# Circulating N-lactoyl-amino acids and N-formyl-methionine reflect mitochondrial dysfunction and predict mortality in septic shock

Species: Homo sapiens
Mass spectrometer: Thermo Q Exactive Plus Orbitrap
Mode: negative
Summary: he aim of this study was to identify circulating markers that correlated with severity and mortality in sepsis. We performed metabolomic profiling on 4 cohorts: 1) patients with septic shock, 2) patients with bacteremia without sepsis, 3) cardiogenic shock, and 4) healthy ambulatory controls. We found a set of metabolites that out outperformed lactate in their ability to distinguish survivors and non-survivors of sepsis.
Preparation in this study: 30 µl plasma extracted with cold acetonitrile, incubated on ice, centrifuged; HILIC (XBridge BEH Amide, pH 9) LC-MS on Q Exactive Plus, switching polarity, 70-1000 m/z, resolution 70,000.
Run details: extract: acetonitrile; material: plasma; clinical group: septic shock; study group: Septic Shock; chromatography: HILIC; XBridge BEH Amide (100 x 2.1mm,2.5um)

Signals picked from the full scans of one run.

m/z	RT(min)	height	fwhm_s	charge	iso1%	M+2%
265.144	2.58	1.2e5	13	-	-	-
204.913	2.58	1.1e5	13	-	-	-
232.925	2.58	1.1e5	8	-	-	-
295.112	2.58	9.6e4	10	-	-	-
189.113	2.58	9.5e4	13	-	-	-
100.988	2.58	9.1e4	17	-	-	-
228.932	2.58	9.0e4	20	-	-	-
186.077	2.58	8.2e4	15	-	-	-
162.960	2.58	8.2e4	14	-	-	-
172.098	2.58	7.7e4	13	-	-	-
128.010	2.58	7.4e4	11	-	-	-
118.051	2.58	7.4e4	9	-	-	-
201.077	2.58	6.8e4	18	-	-	-
120.017	2.58	6.7e4	13	-	-	-
284.268	2.58	6.6e4	17	-	-	-
149.082	2.58	6.6e4	6	-	-	-
112.999	2.58	6.4e4	13	-	-	-
200.986	2.58	6.2e4	13	-	-	-
286.917	2.58	6.0e4	17	-	-	-
167.035	2.58	5.6e4	22	-	-	-
135.945	2.58	5.6e4	14	-	-	-
511.218	2.58	5.5e4	17	-	-	-
97.030	2.58	5.5e4	14	-	-	-
241.119	2.58	5.3e4	13	-	-	-
181.087	2.58	5.2e4	13	-	-	-
310.935	2.58	5.1e4	20	-	-	-
296.617	2.58	5.1e4	8	-	-	-
164.002	2.58	5.0e4	15	-	-	-
343.140	2.58	4.7e4	15	-	-	-
514.284	2.58	4.7e4	10	-	-	-
166.051	2.58	4.5e4	15	-	-	-
493.281	2.58	4.4e4	19	-	-	-
253.217	2.58	4.3e4	32	-	-	-
249.088	2.58	4.3e4	8	-	-	-
198.991	2.58	4.1e4	9	-	-	-
96.985	2.58	4.1e4	6	-	-	-
197.994	2.58	4.0e4	10	-	-	-
326.909	2.58	3.9e4	17	-	-	-
301.102	2.58	3.8e4	9	-	-	-
485.059	2.58	3.7e4	31	-	-	-
157.989	2.58	3.5e4	9	-	-	-
196.025	2.58	3.5e4	11	-	-	-
179.071	2.58	3.5e4	8	-	-	-
263.013	2.58	3.4e4	8	-	-	-
227.005	2.58	3.4e4	14	-	-	-
262.620	2.58	3.4e4	5	-	-	-
275.104	2.58	3.4e4	17	-	-	-
336.160	2.58	3.3e4	6	-	-	-
229.966	2.58	3.3e4	13	-	-	-
201.020	2.58	3.2e4	29	-	-	-
268.129	2.58	3.1e4	19	-	-	-
270.935	2.58	3.1e4	8	-	-	-
172.062	2.58	3.1e4	8	-	-	-
137.987	2.58	2.9e4	8	-	-	-
311.169	2.58	2.8e4	6	-	-	-
278.990	2.60	1.5e5	9	-	-	-
100.986	2.60	1.4e5	17	-	-	-
270.942	2.60	1.4e5	17	-	-	-
164.978	2.60	1.4e5	11	-	-	-
115.944	2.60	1.3e5	10	-	-	-
220.945	2.60	1.3e5	13	-	-	-
279.988	2.60	1.0e5	9	-	-	-
286.974	2.60	8.6e4	11	-	-	-
102.020	2.60	6.9e4	15	-	-	-
227.093	2.60	6.6e4	13	-	-	-
266.131	2.60	6.4e4	11	-	-	-
114.056	2.60	5.3e4	14	-	-	-
297.171	2.60	4.2e4	18	-	-	-
186.113	2.60	4.2e4	8	-	-	-
389.091	2.60	4.0e4	9	-	-	-
180.952	2.60	4.0e4	18	-	-	-
167.108	2.60	4.0e4	42	-	-	-
81.991	2.60	3.9e4	9	-	-	-
294.904	2.60	3.8e4	15	-	-	-
144.975	2.60	3.4e4	18	-	-	-
154.037	2.60	3.1e4	8	-	-	-
139.040	2.60	3.1e4	29	-	-	-
117.929	2.62	2.5e5	17	-	-	-
214.145	2.62	2.1e5	11	-	-	-
143.035	2.62	8.7e4	14	-	-	-
171.066	2.62	8.7e4	17	-	-	-
238.077	2.62	8.5e4	13	-	-	-
161.056	2.62	8.0e4	14	-	-	-
158.046	2.62	5.9e4	13	-	-	-
141.056	2.62	4.8e4	15	-	-	-
116.063	2.62	4.7e4	13	-	-	-
127.076	2.62	4.5e4	17	-	-	-
165.019	2.62	4.5e4	29	-	-	-
185.046	2.62	4.3e4	17	-	-	-
197.068	2.62	4.2e4	9	-	-	-
323.019	2.62	3.7e4	11	-	-	-
287.125	2.62	3.3e4	13	-	-	-
118.041	2.64	4.5e5	18	-	-	-
87.036	2.64	2.7e5	6	-	-	-
92.023	2.64	1.7e5	11	-	-	-
216.033	2.64	1.5e5	11	-	-	-
154.062	2.64	1.2e5	19	-	-	-
112.004	2.64	1.1e5	11	-	-	-
183.061	2.64	1.0e5	18	-	-	-
87.019	2.64	8.0e4	14	-	-	-
